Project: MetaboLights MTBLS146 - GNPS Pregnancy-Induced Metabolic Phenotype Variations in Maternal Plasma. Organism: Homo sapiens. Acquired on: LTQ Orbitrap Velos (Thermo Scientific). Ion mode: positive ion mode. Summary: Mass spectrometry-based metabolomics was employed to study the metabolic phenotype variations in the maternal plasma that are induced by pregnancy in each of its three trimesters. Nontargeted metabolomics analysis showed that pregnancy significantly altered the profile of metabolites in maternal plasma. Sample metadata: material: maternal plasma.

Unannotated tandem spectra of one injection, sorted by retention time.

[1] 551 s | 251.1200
- 191.030 (4);
- 205.007 (9);
- 207.037 (5);
- 209.080 (5);
- 219.014 (17);
- 223.029 (100);
- 233.121 (13);
- 237.098 (3)

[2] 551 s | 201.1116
- 101.092 (5);
- 111.101 (27);
- 129.092 (82);
- 147.146 (7);
- 155.063 (6);
- 157.018 (4);
- 168.996 (7);
- 170.866 (5);
- 173.117 (6);
- 183.097 (100)

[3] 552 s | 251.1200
- 191.111 (5);
- 204.969 (12);
- 206.149 (2);
- 207.034 (5);
- 208.994 (4);
- 218.990 (21);
- 223.007 (100);
- 233.149 (12);
- 236.843 (3)

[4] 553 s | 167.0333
- 79.058 (6);
- 105.065 (6);
- 107.106 (6);
- 120.147 (18);
- 121.113 (17);
- 127.004 (100);
- 134.972 (73);
- 137.022 (11);
- 139.053 (67);
- 149.059 (47)

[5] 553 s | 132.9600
- 86.098 (5);
- 87.047 (9);
- 88.061 (5);
- 88.938 (100);
- 90.038 (3);
- 101.012 (40);
- 105.132 (12);
- 115.086 (3)

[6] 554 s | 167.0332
- 97.046 (3);
- 120.090 (12);
- 121.120 (15);
- 127.071 (100);
- 128.023 (2);
- 134.993 (69);
- 137.159 (10);
- 139.039 (80);
- 149.092 (40)

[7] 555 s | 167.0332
- 81.055 (6);
- 105.076 (8);
- 120.085 (8);
- 121.107 (11);
- 123.162 (6);
- 127.050 (100);
- 134.994 (60);
- 137.050 (7);
- 139.045 (63);
- 149.086 (38)

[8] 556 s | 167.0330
- 79.098 (6);
- 120.149 (10);
- 121.122 (14);
- 123.086 (6);
- 127.007 (100);
- 128.106 (5);
- 134.992 (54);
- 137.087 (7);
- 139.063 (69);
- 149.069 (42)

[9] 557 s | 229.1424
- 129.101 (33);
- 141.113 (5);
- 147.093 (41);
- 186.121 (3);
- 193.162 (12);
- 197.035 (7);
- 201.171 (6);
- 211.171 (100)

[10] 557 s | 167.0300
- 105.072 (12);
- 111.132 (2);
- 123.128 (6);
- 125.132 (10);
- 127.021 (100);
- 127.969 (5);
- 134.972 (63);
- 139.044 (80);
- 140.142 (5);
- 149.008 (52)

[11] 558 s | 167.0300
- 79.046 (6);
- 105.076 (8);
- 120.107 (9);
- 121.140 (15);
- 125.031 (6);
- 127.033 (100);
- 134.992 (60);
- 137.035 (13);
- 139.062 (67);
- 149.038 (40)

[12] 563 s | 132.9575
- 88.105 (6);
- 88.997 (100);
- 90.125 (3);
- 101.033 (69);
- 105.067 (17);
- 115.124 (4);
- 119.093 (2)

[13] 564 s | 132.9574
- 86.109 (14);
- 88.079 (9);
- 88.989 (100);
- 90.070 (5);
- 101.026 (85)

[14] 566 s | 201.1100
- 111.100 (29);
- 129.021 (96);
- 145.183 (3);
- 147.097 (7);
- 155.087 (6);
- 156.064 (3);
- 165.092 (3);
- 169.052 (9);
- 173.107 (3);
- 183.065 (100)

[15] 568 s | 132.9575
- 87.056 (13);
- 88.048 (7);
- 88.990 (100);
- 90.049 (4);
- 101.059 (83);
- 105.142 (19);
- 115.028 (4);
- 116.122 (2);
- 119.082 (3)

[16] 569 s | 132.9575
- 86.082 (8);
- 87.103 (19);
- 88.060 (9);
- 88.924 (100);
- 90.056 (6);
- 101.025 (67);
- 115.131 (4)

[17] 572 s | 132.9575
- 88.049 (8);
- 88.977 (100);
- 90.085 (5);
- 101.001 (70);
- 105.059 (24);
- 115.014 (3)

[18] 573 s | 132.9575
- 87.073 (12);
- 89.003 (100);
- 90.048 (6);
- 101.039 (76);
- 115.151 (4)

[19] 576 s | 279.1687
- 86.112 (60);
- 120.119 (6);
- 149.034 (3);
- 166.093 (100);
- 205.024 (4);
- 233.171 (18);
- 261.201 (7)

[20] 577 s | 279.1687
- 86.117 (66);
- 120.146 (6);
- 149.015 (3);
- 166.086 (100);
- 205.015 (3);
- 233.164 (17);
- 261.205 (7)

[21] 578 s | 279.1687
- 120.122 (5);
- 149.046 (2);
- 166.095 (100);
- 205.007 (3);
- 233.180 (16);
- 261.154 (6)

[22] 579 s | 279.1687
- 86.114 (63);
- 149.091 (3);
- 166.074 (100);
- 204.994 (4);
- 233.207 (19);
- 261.189 (7)

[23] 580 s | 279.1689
- 120.127 (5);
- 149.048 (3);
- 166.079 (100);
- 205.015 (4);
- 233.199 (17);
- 261.189 (7)

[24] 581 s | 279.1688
- 86.113 (65);
- 120.093 (5);
- 149.026 (4);
- 166.083 (100);
- 205.008 (4);
- 233.202 (21);
- 261.191 (7)

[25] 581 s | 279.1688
- 120.121 (6);
- 149.071 (3);
- 166.089 (100);
- 205.051 (4);
- 233.181 (17);
- 261.182 (8)

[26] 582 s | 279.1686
- 120.124 (5);
- 149.070 (4);
- 166.116 (100);
- 205.051 (6);
- 233.200 (17);
- 261.221 (7)

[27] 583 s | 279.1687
- 86.105 (61);
- 120.096 (6);
- 149.018 (4);
- 166.072 (100);
- 205.010 (5);
- 233.170 (19);
- 261.186 (8)

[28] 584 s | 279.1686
- 120.117 (5);
- 149.044 (5);
- 166.083 (100);
- 205.036 (5);
- 233.155 (18);
- 261.187 (7)

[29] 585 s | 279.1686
- 86.122 (61);
- 120.105 (6);
- 149.161 (6);
- 166.116 (100);
- 205.040 (6);
- 233.216 (18);
- 261.182 (7)

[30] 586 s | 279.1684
- 149.065 (5);
- 166.114 (100);
- 205.055 (6);
- 233.204 (17);
- 261.252 (9)

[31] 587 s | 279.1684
- 86.111 (60);
- 120.127 (5);
- 149.006 (6);
- 166.090 (100);
- 205.029 (8);
- 233.169 (18);
- 261.173 (8)

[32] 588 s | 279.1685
- 120.130 (6);
- 149.063 (8);
- 166.122 (100);
- 205.085 (9);
- 233.243 (18);
- 261.209 (7)

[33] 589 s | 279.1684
- 120.131 (5);
- 149.014 (10);
- 166.109 (100);
- 205.030 (12);
- 233.189 (18);
- 261.219 (9)

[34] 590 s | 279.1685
- 86.110 (63);
- 120.081 (5);
- 149.014 (13);
- 166.060 (100);
- 200.949 (3);
- 205.027 (15);
- 233.195 (19);
- 247.131 (2);
- 251.169 (2);
- 261.171 (9)

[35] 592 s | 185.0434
- 125.079 (11);
- 139.086 (100);
- 167.035 (44)

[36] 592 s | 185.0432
- 125.067 (11);
- 139.074 (100);
- 167.010 (47)

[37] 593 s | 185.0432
- 125.067 (11);
- 139.043 (100);
- 167.044 (48)

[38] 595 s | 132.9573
- 88.034 (5);
- 88.994 (100);
- 101.025 (86);
- 103.099 (5);
- 105.104 (45);
- 106.081 (2);
- 115.045 (4);
- 119.104 (3)

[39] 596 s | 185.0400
- 125.095 (10);
- 139.073 (100);
- 167.059 (48)

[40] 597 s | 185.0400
- 125.065 (12);
- 139.042 (100);
- 142.993 (2);
- 167.025 (47)

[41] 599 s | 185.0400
- 125.047 (11);
- 139.056 (100);
- 166.995 (47)

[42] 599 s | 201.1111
- 111.084 (30);
- 129.090 (94);
- 147.123 (6);
- 155.085 (6);
- 157.021 (4);
- 159.084 (3);
- 165.166 (3);
- 169.037 (10);
- 173.080 (9);
- 183.098 (100)

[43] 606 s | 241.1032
- 180.081 (25);
- 181.032 (38);
- 194.124 (19);
- 195.042 (27);
- 196.803 (33);
- 209.090 (100);
- 213.089 (32);
- 222.137 (16);
- 223.149 (87);
- 226.160 (15)

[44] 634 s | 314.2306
- 107.122 (2);
- 135.149 (12);
- 144.136 (2);
- 153.146 (21);
- 171.125 (3);
- 255.255 (100)

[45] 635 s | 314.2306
- 107.136 (2);
- 135.150 (13);
- 144.157 (3);
- 153.160 (21);
- 171.151 (3);
- 255.241 (100)

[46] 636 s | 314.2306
- 135.153 (13);
- 144.150 (3);
- 153.154 (21);
- 171.150 (2);
- 255.265 (100)

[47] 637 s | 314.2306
- 135.142 (12);
- 144.136 (3);
- 153.140 (19);
- 255.225 (100)

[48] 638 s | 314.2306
- 135.120 (12);
- 144.058 (3);
- 153.134 (19);
- 171.078 (3);
- 255.200 (100)

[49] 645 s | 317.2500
- 144.158 (2);
- 155.171 (22);
- 156.168 (8);
- 257.274 (100);
- 258.254 (47);
- 271.135 (7);
- 299.182 (5)

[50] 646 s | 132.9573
- 87.109 (10);
- 88.124 (4);
- 88.984 (91);
- 90.067 (2);
- 101.019 (70);
- 105.109 (100)

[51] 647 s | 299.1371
- 226.200 (11);
- 239.190 (17);
- 240.212 (20);
- 254.215 (16);
- 255.252 (15);
- 257.239 (16);
- 271.247 (100);
- 272.235 (9);
- 282.227 (16);
- 284.211 (29)

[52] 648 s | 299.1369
- 226.139 (12);
- 239.160 (17);
- 240.171 (21);
- 254.163 (14);
- 255.228 (16);
- 257.193 (16);
- 271.193 (100);
- 272.188 (12);
- 282.209 (14);
- 284.176 (27)

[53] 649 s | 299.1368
- 226.173 (14);
- 239.199 (19);
- 240.201 (24);
- 254.215 (16);
- 255.222 (16);
- 257.217 (17);
- 271.217 (100);
- 272.174 (11);
- 282.214 (17);
- 284.199 (27)

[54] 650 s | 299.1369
- 226.145 (14);
- 239.222 (19);
- 240.198 (23);
- 254.204 (16);
- 255.254 (19);
- 257.216 (18);
- 271.226 (100);
- 272.218 (14);
- 282.205 (16);
- 284.202 (28)

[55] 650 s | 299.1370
- 226.173 (13);
- 239.220 (18);
- 240.192 (21);
- 254.212 (17);
- 255.261 (16);
- 257.198 (17);
- 271.252 (100);
- 272.216 (14);
- 282.230 (16);
- 284.202 (30)

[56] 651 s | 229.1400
- 111.151 (4);
- 129.149 (31);
- 141.168 (5);
- 147.041 (43);
- 169.140 (4);
- 187.092 (11);
- 193.123 (11);
- 197.242 (8);
- 201.163 (4);
- 211.154 (100)

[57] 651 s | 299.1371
- 226.163 (13);
- 239.193 (20);
- 240.206 (23);
- 254.199 (15);
- 255.206 (17);
- 257.215 (16);
- 271.225 (100);
- 272.214 (12);
- 282.211 (18);
- 284.218 (29)

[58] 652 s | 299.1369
- 226.136 (12);
- 239.158 (17);
- 240.180 (24);
- 254.203 (14);
- 255.214 (16);
- 257.181 (17);
- 271.183 (100);
- 272.205 (14);
- 282.174 (17);
- 284.194 (28)

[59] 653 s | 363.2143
- 121.102 (11);
- 249.238 (8);
- 267.276 (28);
- 269.251 (14);
- 281.270 (14);
- 291.253 (16);
- 297.278 (20);
- 309.300 (58);
- 327.312 (100);
- 345.289 (57)

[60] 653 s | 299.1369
- 226.138 (14);
- 239.150 (16);
- 240.180 (23);
- 254.180 (18);
- 255.198 (18);
- 257.173 (17);
- 271.189 (100);
- 272.216 (14);
- 282.194 (14);
- 284.184 (27)
